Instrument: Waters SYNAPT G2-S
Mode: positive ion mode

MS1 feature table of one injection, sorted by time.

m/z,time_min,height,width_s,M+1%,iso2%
116.975,4.96,2.4e2,41,-,-
139.007,4.96,2.4e2,35,-,-
191.107,5.02,1.4e3,16,-,-
289.102,5.02,1.3e3,16,-,-
195.065,5.02,1.2e3,40,-,-
149.097,5.02,1.1e3,25,-,-
431.187,5.02,1.0e3,23,-,-
317.211,5.02,8.0e2,21,-,-
163.112,5.02,8.0e2,28,-,-
203.070,5.02,7.4e2,16,-,-
185.097,5.02,6.5e2,20,-,-
263.089,5.02,6.1e2,25,-,-
177.055,5.02,5.1e2,44,-,-
179.917,5.02,4.5e2,81,-,-
261.130,5.02,3.6e2,48,-,-
223.132,5.02,2.3e2,28,-,-
379.099,5.10,2.1e3,20,-,-
253.143,5.10,1.4e3,16,-,-
130.967,5.10,1.3e3,181,-,-
125.987,5.10,9.5e2,198,-,-
181.087,5.10,6.5e2,40,-,-
287.916,5.10,4.1e2,89,-,-
282.222,5.10,2.6e2,61,-,-
112.967,5.10,2.3e2,28,-,-
307.118,5.10,1.8e2,33,-,-
245.894,5.16,2.0e3,92,17,-
421.110,5.16,1.2e3,25,-,-
295.151,5.16,1.0e3,28,-,-
142.967,5.16,9.8e2,60,-,-
305.148,5.16,5.6e2,20,-,-
223.907,5.16,4.6e2,81,-,-
193.916,5.16,4.1e2,69,-,-
263.128,5.16,3.7e2,25,-,-
197.916,5.16,3.0e2,69,-,-
363.103,5.24,2.5e3,16,-,-
208.944,5.24,1.8e3,84,-,-
167.917,5.24,1.4e3,93,-,-
360.183,5.24,9.1e2,28,-,-
297.167,5.29,2.2e3,25,-,-
475.121,5.29,1.6e3,28,-,-
133.065,5.29,1.2e3,25,-,-
250.900,5.29,1.2e3,136,-,-
293.143,5.29,6.9e2,31,-,-
117.960,5.29,5.8e2,144,-,-
115.039,5.29,4.3e2,23,-,-
215.015,5.29,2.6e2,28,-,-
203.107,5.35,2.3e3,25,-,-
305.186,5.35,1.7e3,43,-,-
254.024,5.35,1.5e3,20,-,-
519.217,5.35,9.6e2,23,-,-
147.081,5.35,8.3e2,23,-,-
156.891,5.35,4.5e2,84,-,-
196.976,5.35,4.3e2,61,-,-
447.136,5.35,1.9e2,20,-,-
141.959,5.43,8.8e2,124,-,-
114.972,5.43,8.2e2,141,-,-
325.057,5.43,5.2e2,28,-,-
210.939,5.43,4.5e2,16,-,-
401.177,5.49,2.3e3,21,-,-
203.067,5.49,2.2e3,16,-,-
473.196,5.49,1.6e3,13,-,-
377.084,5.49,1.4e3,23,-,-
151.923,5.49,1.4e3,96,-,-
181.933,5.49,9.8e2,84,-,-
425.138,5.49,9.2e2,48,-,-
144.992,5.49,8.3e2,141,-,-
309.937,5.49,8.0e2,72,-,-
345.175,5.49,6.7e2,28,-,-
410.150,5.49,5.8e2,36,-,-
150.915,5.49,4.3e2,77,-,-
168.102,5.49,4.3e2,20,-,-
222.959,5.49,4.3e2,124,-,-
316.212,5.49,3.8e2,44,-,-
181.072,5.49,3.3e2,53,-,-
213.923,5.49,3.0e2,41,-,-
425.141,5.62,2.2e3,45,24,12
373.146,5.62,2.0e3,20,-,-
345.183,5.62,1.6e3,25,-,-
158.962,5.62,1.2e3,178,-,-
179.065,5.62,5.9e2,20,-,-
126.972,5.70,1.5e3,234,-,-
217.105,5.70,5.2e2,88,-,-
447.128,5.76,1.9e3,25,-,-
145.065,5.76,1.7e3,25,-,-
535.249,5.76,1.2e3,28,-,-
415.156,5.76,5.9e2,40,-,-
203.107,5.82,2.4e3,29,-,-
289.104,5.82,1.3e3,17,-,-
383.129,5.82,6.4e2,25,-,-
239.126,5.82,6.1e2,28,-,-
185.132,5.90,2.3e3,83,-,-
423.163,5.90,2.0e3,13,-,-
169.102,5.90,1.9e3,17,-,-
209.116,5.90,1.4e3,36,-,-
386.149,5.90,1.1e3,28,-,-
449.141,5.90,1.1e3,20,-,-
279.119,5.90,7.6e2,15,-,-
214.987,5.90,7.5e2,25,-,-
509.270,5.96,2.2e3,24,-,-
245.116,5.96,2.0e3,25,-,-
488.246,5.96,1.5e3,25,-,-
369.151,5.96,1.3e3,24,-,-
301.074,5.96,9.2e2,203,-,-
461.139,5.96,8.8e2,41,-,-
333.131,5.96,6.0e2,29,-,-
225.110,6.04,2.7e3,17,-,-
247.094,6.04,2.5e3,20,-,-
427.156,6.04,2.3e3,37,-,-
401.177,6.04,2.3e3,12,-,-
535.213,6.04,1.9e3,20,-,-
187.075,6.04,8.8e2,25,-,-
107.086,6.10,2.4e3,29,-,-
149.133,6.10,2.3e3,29,-,-
471.220,6.10,2.2e3,34,-,-
311.147,6.10,1.2e3,20,-,-
433.145,6.10,1.0e3,37,-,-
257.116,6.10,5.7e2,25,-,-
435.162,6.18,2.6e3,37,32,-
187.148,6.18,2.5e3,24,-,-
129.070,6.18,1.7e3,54,-,-
235.095,6.18,1.1e3,32,-,-
243.138,6.18,9.9e2,29,-,-
233.080,6.18,9.9e2,57,-,-
215.143,6.18,9.7e2,24,-,-
236.168,6.18,8.3e2,91,-,-
159.080,6.18,7.1e2,41,-,-
297.167,6.24,2.7e3,24,-,-
447.162,6.24,2.7e3,20,-,-
179.107,6.24,2.5e3,12,-,-
189.090,6.24,2.5e3,24,-,-
161.096,6.24,2.0e3,37,-,-
499.214,6.24,1.6e3,37,-,-
399.199,6.24,1.3e3,24,-,-
183.117,6.24,1.2e3,53,-,-
187.112,6.24,1.1e3,58,-,-
249.148,6.24,9.1e2,49,-,-
313.104,6.24,8.4e2,37,-,-
194.118,6.24,8.4e2,57,-,-
121.065,6.24,8.3e2,65,-,-
550.269,6.30,2.3e3,29,-,-
305.136,6.30,2.3e3,16,-,-
281.172,6.30,2.2e3,37,-,-
251.179,6.30,2.2e3,25,-,-
165.071,6.30,1.9e3,16,-,-
479.184,6.30,1.9e3,42,-,-
310.170,6.30,1.7e3,32,-,-
527.244,6.30,1.1e3,41,-,-
137.096,6.30,1.0e3,106,-,-
207.101,6.38,1.9e3,24,-,-
147.045,6.38,1.9e3,53,-,-
493.166,6.38,1.9e3,32,-,-
171.117,6.38,1.5e3,49,-,-
322.200,6.38,1.4e3,49,-,-
203.143,6.38,1.2e3,81,-,-
525.228,6.38,1.2e3,24,-,-
363.178,6.38,1.2e3,58,-,-
401.214,6.38,1.1e3,32,-,-
229.158,6.38,9.7e2,66,-,-
283.151,6.44,2.5e3,34,-,-
161.060,6.44,1.4e3,32,-,-
163.112,6.44,1.3e3,37,-,-
501.205,6.44,1.1e3,58,-,-
201.956,6.44,7.0e2,62,-,-
155.086,6.52,2.6e3,36,-,-
145.101,6.52,2.6e3,66,-,-
115.055,6.52,2.3e3,49,-,-
395.206,6.52,2.1e3,24,-,-
277.178,6.52,1.8e3,29,-,-
147.081,6.52,1.7e3,22,-,-
305.175,6.52,1.7e3,44,-,-
337.163,6.52,1.7e3,24,-,-
135.081,6.52,1.6e3,32,-,-
109.102,6.52,1.5e3,66,-,-
335.184,6.52,1.4e3,46,-,-
205.122,6.52,1.3e3,32,-,-
189.128,6.52,1.2e3,54,-,-
425.177,6.52,8.5e2,61,-,-
135.117,6.58,2.5e3,32,-,-
137.060,6.58,1.9e3,34,-,-
221.154,6.58,1.7e3,74,-,-
316.157,6.58,1.4e3,20,-,-
319.151,6.58,1.3e3,37,-,-
277.216,6.58,1.1e3,17,-,-
315.196,6.58,9.8e2,22,-,-
275.200,6.58,9.2e2,50,-,-
333.205,6.58,9.2e2,46,-,-
301.141,6.66,2.3e3,32,-,-
365.193,6.66,1.5e3,83,-,-
595.348,6.66,1.4e3,24,-,-
177.128,6.66,1.2e3,74,-,-
553.260,6.66,1.2e3,54,-,-
307.153,6.66,9.3e2,57,-,-
191.143,6.66,6.9e2,49,-,-
263.163,6.72,2.1e3,37,-,-
289.141,6.72,1.9e3,20,-,-
481.203,6.72,1.9e3,32,-,-
307.188,6.72,1.7e3,12,-,-
392.216,6.72,1.5e3,24,-,-
349.198,6.72,1.1e3,74,-,-
539.281,6.72,9.4e2,49,-,-
215.106,6.78,2.4e3,29,-,-
227.179,6.78,2.3e3,20,-,-
261.184,6.78,2.2e3,12,-,-
173.133,6.78,2.0e3,69,-,-
119.086,6.78,2.0e3,83,-,-
193.123,6.78,2.0e3,49,-,-
118.066,6.78,2.0e3,83,-,-
321.168,6.78,1.9e3,49,-,-
465.210,6.78,1.9e3,29,-,-
309.167,6.78,1.8e3,42,-,-
157.102,6.78,1.8e3,25,-,-
443.187,6.78,1.8e3,37,-,-
273.184,6.78,1.6e3,49,-,-
175.148,6.78,1.5e3,69,-,-
287.138,6.78,1.4e3,25,-,-
249.185,6.78,1.3e3,54,-,-
207.137,6.78,1.3e3,62,-,-
347.184,6.78,1.2e3,57,-,-
393.222,6.78,1.2e3,57,-,-
291.156,6.78,1.1e3,34,-,-
521.270,6.78,8.6e2,34,-,-
409.219,6.78,7.4e2,71,-,-
509.235,6.86,2.2e3,20,-,-
303.195,6.86,2.0e3,20,-,-
339.267,6.86,2.0e3,44,-,-
386.288,6.86,1.8e3,32,-,-
375.176,6.86,1.5e3,46,-,-
195.138,6.86,1.5e3,71,-,-
337.197,6.86,1.2e3,22,-,-
395.238,6.86,9.3e2,29,-,-
377.229,6.86,9.2e2,37,-,-
323.182,6.92,1.6e3,58,-,-
455.222,6.92,1.6e3,34,-,-
375.213,6.92,5.8e2,40,-,-
511.251,7.00,2.7e3,20,-,-
443.222,7.00,2.3e3,25,-,-
207.175,7.00,2.3e3,37,-,-
172.976,7.00,2.2e3,20,-,-
215.179,7.00,1.9e3,29,-,-
232.997,7.00,1.7e3,25,-,-
305.172,7.00,1.4e3,49,-,-
243.210,7.00,1.0e3,36,-,-
141.018,7.00,4.5e2,25,-,-
371.257,7.06,1.6e3,61,-,-
163.148,7.06,1.4e3,20,-,-
479.223,7.06,1.3e3,29,-,-
523.249,7.06,1.3e3,29,-,-
415.322,7.06,8.6e2,20,-,-
414.272,7.06,6.6e2,45,-,-
457.239,7.06,5.9e2,25,-,-
525.265,7.06,5.0e2,33,-,-
483.253,7.14,1.4e3,20,-,-
563.281,7.14,1.2e3,32,-,-
469.238,7.14,9.9e2,40,-,-
397.309,7.14,9.4e2,25,-,-
544.308,7.14,9.1e2,15,-,-
327.159,7.14,7.6e2,45,-,-
519.254,7.14,6.4e2,45,-,-
555.309,7.20,2.4e3,17,-,-
467.225,7.20,1.8e3,37,-,-
515.223,7.20,1.6e3,12,-,-
366.264,7.20,1.3e3,12,-,-
203.179,7.20,1.2e3,20,-,-
229.195,7.20,1.0e3,33,-,-
527.317,7.20,8.0e2,15,-,-
308.206,7.20,7.0e2,17,-,-
213.145,7.20,4.8e2,40,-,-
279.093,7.26,2.5e3,15,-,-
523.286,7.26,2.2e3,15,-,-
513.208,7.26,1.3e3,15,-,-
491.263,7.26,6.6e2,16,-,-
471.252,7.26,5.7e2,32,-,-
181.073,7.26,4.0e2,40,-,-
363.215,7.26,3.0e2,25,-,-
283.242,7.33,2.2e3,12,-,-
279.231,7.33,2.2e3,20,-,-
495.255,7.33,8.5e2,25,-,-
261.222,7.33,6.1e2,16,-,-
319.191,7.39,2.3e3,35,-,-
271.189,7.39,1.1e3,28,-,-
464.282,7.39,1.0e3,20,-,-
299.203,7.39,4.0e2,28,-,-
391.208,7.47,1.6e3,36,-,-
419.202,7.47,1.5e3,21,-,-
507.256,7.47,9.4e2,23,-,-
175.113,7.47,7.1e2,16,-,-
471.259,7.47,4.9e2,36,-,-
217.123,7.47,3.1e2,31,-,-
359.239,7.47,2.7e2,20,-,-
449.250,7.53,2.1e3,16,-,-
493.274,7.53,1.2e3,32,-,-
149.023,7.53,9.8e2,16,-,-
117.960,7.53,8.7e2,137,-,-
537.301,7.53,8.6e2,36,-,-
405.224,7.53,6.6e2,36,-,-
504.276,7.53,2.6e2,20,-,-
497.275,7.53,2.1e2,20,-,-
493.278,7.61,1.6e3,28,-,-
215.890,7.61,3.0e2,52,-,-
329.172,7.66,2.4e3,25,-,-
293.208,7.66,1.1e3,52,-,-
313.178,7.66,3.4e2,36,-,-
105.955,7.66,2.3e2,28,-,-
495.288,7.66,2.1e2,15,-,-
219.099,7.66,1.7e2,31,-,-
350.253,7.72,2.3e3,23,33,-
317.135,7.72,6.8e2,12,-,-
507.292,7.72,2.6e2,24,-,-
115.965,7.80,1.8e3,141,-,-
371.162,7.80,1.8e3,20,17,-
336.250,7.80,1.3e3,24,-,-
300.325,7.80,1.0e3,16,-,-
112.968,7.80,5.3e2,41,-,-
166.097,7.80,2.4e2,52,-,-
259.166,7.86,1.6e3,12,-,-
199.182,7.86,6.1e2,13,-,-
305.209,7.94,9.4e2,16,-,-
327.193,7.94,7.6e2,16,-,-
311.219,7.94,4.9e2,16,-,-
193.131,7.94,4.1e2,63,-,-
230.141,7.94,3.8e2,35,-,-
311.123,7.94,3.7e2,24,-,-
178.122,7.94,2.7e2,49,-,-
285.203,7.99,1.7e3,12,-,-
149.060,7.99,1.3e3,20,-,-
245.151,7.99,9.0e2,16,-,-
345.201,7.99,7.5e2,31,-,-
185.115,7.99,4.2e2,87,-,-
195.087,7.99,2.6e2,76,-,-
323.220,7.99,2.4e2,31,-,-
161.097,7.99,1.8e2,39,-,-
323.161,8.07,7.9e2,15,-,-
158.964,8.07,3.6e2,52,-,-
291.193,8.07,2.6e2,52,-,-
119.957,8.07,2.3e2,36,-,-
243.119,8.07,2.2e2,24,-,-
286.309,8.13,8.7e2,28,-,-
351.214,8.13,7.0e2,12,-,-
116.973,8.13,2.8e2,64,-,-
265.141,8.13,2.5e2,28,-,-
268.300,8.13,2.4e2,33,-,-
101.957,8.13,2.2e2,36,-,-
375.214,8.19,1.3e3,12,-,-
174.128,8.19,3.8e2,67,-,-
174.091,8.19,3.5e2,39,-,-
207.111,8.19,2.6e2,72,-,-
133.975,8.19,2.6e2,43,-,-
250.179,8.19,2.5e2,36,-,-
295.225,8.19,1.5e2,31,-,-
102.955,8.26,3.9e2,59,-,-
395.241,8.26,3.0e2,20,-,-
233.079,8.26,2.7e2,51,-,-
167.987,8.26,2.6e2,41,-,-
108.068,8.26,1.6e2,41,-,-
301.141,8.32,1.1e3,12,-,-
436.345,8.32,9.4e2,31,-,-
321.203,8.32,6.1e2,16,-,-
271.188,8.32,5.0e2,31,-,-
319.224,8.32,3.0e2,24,-,-
100.957,8.40,2.3e3,144,-,-
702.406,8.40,1.4e3,23,-,-
768.446,8.40,9.8e2,16,-,-
746.931,8.40,8.4e2,16,-,-
132.056,8.40,2.7e2,48,-,-
659.382,8.40,2.2e2,24,-,-
162.103,8.40,1.8e2,28,-,-
141.984,8.46,1.6e3,141,-,-
239.090,8.46,3.9e2,63,-,-
318.241,8.54,2.5e3,15,-,-
640.362,8.54,3.8e2,23,-,-
226.160,8.54,2.9e2,36,-,-
124.965,8.59,1.6e3,101,-,-
263.198,8.59,9.2e2,23,-,-
126.960,8.59,7.9e2,52,-,-
383.309,8.59,5.8e2,23,-,-
313.234,8.65,1.1e3,15,-,-
269.209,8.65,1.0e3,33,-,-
667.406,8.65,8.5e2,23,-,-
623.378,8.73,2.2e3,20,-,-
639.705,8.73,1.8e3,17,-,-
279.192,8.73,1.1e3,28,-,-
133.087,8.73,6.7e2,37,-,-
399.249,8.73,5.1e2,57,-,-
149.024,8.79,1.7e3,20,-,-
277.214,8.79,1.4e3,25,-,-
177.113,8.79,6.9e2,37,-,-
165.991,8.79,5.0e2,93,-,-
713.411,8.87,2.4e3,20,-,-
221.138,8.87,6.1e2,35,-,-
460.799,8.93,2.5e3,12,-,-
561.394,8.93,1.5e3,12,-,-
617.424,9.01,1.4e3,17,-,-
345.238,9.01,6.5e2,44,-,-
431.277,9.01,5.9e2,37,-,-
283.224,9.07,2.2e3,17,-,-
550.430,9.07,1.8e3,28,-,-
327.250,9.07,1.5e3,17,-,-
291.230,9.07,1.3e3,40,-,-
580.348,9.07,1.2e3,28,-,-
751.515,9.07,9.5e2,17,-,-
